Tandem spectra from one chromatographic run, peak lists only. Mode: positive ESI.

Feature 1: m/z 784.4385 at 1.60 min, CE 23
666.5297 | 88
610.5627 | 177
608.5674 | 393
552.6068 | 135
550.6057 | 368
548.6102 | 372
490.6519 | 514
488.6546 | 98
436.6868 | 122
434.6905 | 591
432.6931 | 999
430.6973 | 315
376.7321 | 151
374.7363 | 216
372.7382 | 204
316.7766 | 175
314.7794 | 150
258.8183 | 205
256.8212 | 281
228.9700 | 132
198.8617 | 100
82.9450 | 89

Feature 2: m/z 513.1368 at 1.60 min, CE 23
513.1373 | 999
320.9287 | 22
228.9699 | 30
168.9099 | 21
151.8901 | 20
139.9707 | 21
118.8912 | 21
111.9692 | 25

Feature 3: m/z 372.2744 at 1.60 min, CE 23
372.2744 | 999
260.3205 | 40
198.8614 | 30
173.1296 | 27
140.1435 | 36
138.9008 | 30
101.9528 | 25
51.9883 | 30

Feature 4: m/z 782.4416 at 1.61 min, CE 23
666.5243 | 85
608.5676 | 228
606.5702 | 296
550.6054 | 431
548.6109 | 672
547.2254 | 93
546.6146 | 200
490.6510 | 852
488.6557 | 480
434.6901 | 274
432.6934 | 999
430.6966 | 771
428.6983 | 125
374.7356 | 289
372.7381 | 282
370.7417 | 130
316.7766 | 189
314.7802 | 158
258.8184 | 100
256.8215 | 241
254.8242 | 121
214.7720 | 82

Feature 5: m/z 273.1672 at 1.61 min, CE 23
273.1676 | 984
252.1076 | 290
228.9676 | 999
128.1725 | 302
99.9879 | 318
94.8778 | 285
82.1171 | 344

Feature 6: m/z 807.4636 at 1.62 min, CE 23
606.5681 | 476
575.6295 | 260
573.6333 | 218
548.6124 | 299
546.6116 | 318
517.6702 | 251
515.6727 | 212
490.6528 | 836
488.6535 | 999
486.6595 | 251
459.7144 | 247
457.7155 | 249
455.7198 | 258
432.6920 | 367
430.6974 | 505
374.7352 | 269
372.7379 | 340
370.7416 | 217
256.8220 | 298
228.9713 | 384
228.9584 | 338
202.0889 | 321

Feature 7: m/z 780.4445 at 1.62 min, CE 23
673.2337 | 81
606.5699 | 268
604.5763 | 124
548.6116 | 500
546.6121 | 617
490.6512 | 519
488.6548 | 548
486.6582 | 137
432.6937 | 476
430.6959 | 999
428.6997 | 277
374.7354 | 108
372.7392 | 287
370.7413 | 137
314.7795 | 192
312.7826 | 161
256.8213 | 280
254.8245 | 238
228.9697 | 177
198.8624 | 88
196.8654 | 81
117.8544 | 82

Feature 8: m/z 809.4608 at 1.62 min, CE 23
783.5333 | 199
608.5625 | 296
575.6314 | 359
550.6091 | 438
548.6091 | 415
517.6704 | 396
515.6744 | 216
490.6503 | 999
488.6548 | 385
462.0434 | 170
461.7095 | 200
459.7126 | 446
457.7177 | 428
432.6925 | 789
430.6973 | 518
374.7358 | 395
372.7367 | 370
341.7977 | 196
256.8209 | 264
130.1659 | 167
104.0610 | 165
89.9418 | 193

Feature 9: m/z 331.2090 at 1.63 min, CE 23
331.2092 | 999
266.0741 | 10
255.7686 | 10
253.1317 | 17
138.9508 | 9

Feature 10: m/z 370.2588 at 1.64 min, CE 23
370.2591 | 999
355.0710 | 26
123.1169 | 30
89.0031 | 27
80.9479 | 25
72.0808 | 66
58.0651 | 62

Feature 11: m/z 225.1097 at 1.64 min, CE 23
225.1958 | 124
225.1596 | 28
225.1478 | 111
225.1098 | 999
225.0889 | 40
225.0729 | 60
225.0426 | 74

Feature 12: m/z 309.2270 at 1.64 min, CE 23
263.1212 | 385
228.9672 | 231
174.0583 | 999
143.8599 | 199
135.0417 | 185
89.9330 | 155
83.0637 | 172

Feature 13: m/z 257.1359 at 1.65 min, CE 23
257.1358 | 999
228.9644 | 44
205.9891 | 14
198.9945 | 22
82.9451 | 19
80.9479 | 57
68.0778 | 14

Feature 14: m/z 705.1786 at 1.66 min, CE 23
705.1773 | 999
687.1519 | 28
555.0081 | 25
426.8908 | 22
363.8635 | 22
228.9656 | 44
143.8576 | 22
130.0657 | 23
99.9266 | 26
96.0240 | 24
74.0305 | 22

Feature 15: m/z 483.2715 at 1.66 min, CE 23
483.2716 | 999
285.2874 | 29
202.0891 | 54
198.0911 | 28
181.0853 | 26
162.1317 | 29
104.9137 | 26
102.9853 | 27
52.9032 | 27

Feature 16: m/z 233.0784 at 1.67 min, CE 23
233.0782 | 999
228.9689 | 74
170.1173 | 30
62.9818 | 27

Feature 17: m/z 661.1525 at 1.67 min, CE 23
661.1514 | 999
578.6084 | 17
429.1183 | 22
237.0755 | 71
228.9727 | 17
212.0173 | 20
193.8345 | 14
187.9750 | 16
118.0209 | 14
93.9137 | 17

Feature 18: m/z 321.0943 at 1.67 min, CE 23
321.0944 | 999
280.2046 | 51

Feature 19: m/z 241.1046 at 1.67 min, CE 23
241.1049 | 999
180.9317 | 49
166.0599 | 91
138.1157 | 53
104.0934 | 57
64.0618 | 68
54.9543 | 59

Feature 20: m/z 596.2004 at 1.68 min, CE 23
596.1995 | 999
228.9638 | 6

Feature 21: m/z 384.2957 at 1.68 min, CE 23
253.8402 | 883
133.9726 | 999
109.9236 | 872

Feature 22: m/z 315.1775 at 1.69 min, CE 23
315.1776 | 999
80.9479 | 14
70.8946 | 10
61.0574 | 9
55.9375 | 9

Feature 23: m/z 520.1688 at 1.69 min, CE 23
520.1684 | 999
315.3659 | 12
272.9816 | 12
239.1797 | 12
228.9704 | 19
133.0860 | 15
105.9875 | 11
79.0926 | 11
62.9155 | 11

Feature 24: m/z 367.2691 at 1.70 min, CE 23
367.2657 | 999
335.1066 | 342
228.9697 | 351
228.9565 | 187
220.8588 | 157
160.0424 | 780
160.0357 | 146
143.8774 | 151
105.8968 | 185

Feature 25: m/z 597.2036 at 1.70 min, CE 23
597.2026 | 999
465.4325 | 7
133.9089 | 6
75.9822 | 7

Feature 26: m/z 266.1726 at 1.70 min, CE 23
266.1725 | 999
228.9676 | 16
202.0655 | 24
193.9953 | 12

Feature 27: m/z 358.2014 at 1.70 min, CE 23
228.9634 | 876
172.7868 | 769
101.8494 | 810
67.0345 | 704
58.0650 | 999

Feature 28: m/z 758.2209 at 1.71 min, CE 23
758.2234 | 83
614.6166 | 55
591.2455 | 59
503.1071 | 562
485.0463 | 52
475.0043 | 72
470.7054 | 56
429.0889 | 591
415.0370 | 411
404.8390 | 52
359.0282 | 463
355.0691 | 434
352.8833 | 60
341.0178 | 111
299.0615 | 999
281.0511 | 350
239.0955 | 120
228.9680 | 85
225.0429 | 71
221.0847 | 188
167.0553 | 98
149.0447 | 117

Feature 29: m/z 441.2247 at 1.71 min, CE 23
441.2239 | 999
426.2719 | 17
309.2489 | 14
279.8202 | 16
268.9598 | 15
228.9671 | 17
177.1976 | 14
71.0820 | 14

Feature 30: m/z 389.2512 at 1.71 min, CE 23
389.2506 | 999
327.0824 | 20
311.1361 | 100
230.1124 | 19
230.0977 | 17
229.7435 | 16
228.9592 | 28
53.0243 | 19

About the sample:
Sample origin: Homo sapiens
MS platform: Thermo Orbitrap Exploris 240
This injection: material: cultured fibroblast cells; treatment: mock infection; strain: HFF-hTERT fibroblasts; time: 72 hours post infection; sample source: Primary human fibroblast cells (HFF); infection status: Uninfected
Project: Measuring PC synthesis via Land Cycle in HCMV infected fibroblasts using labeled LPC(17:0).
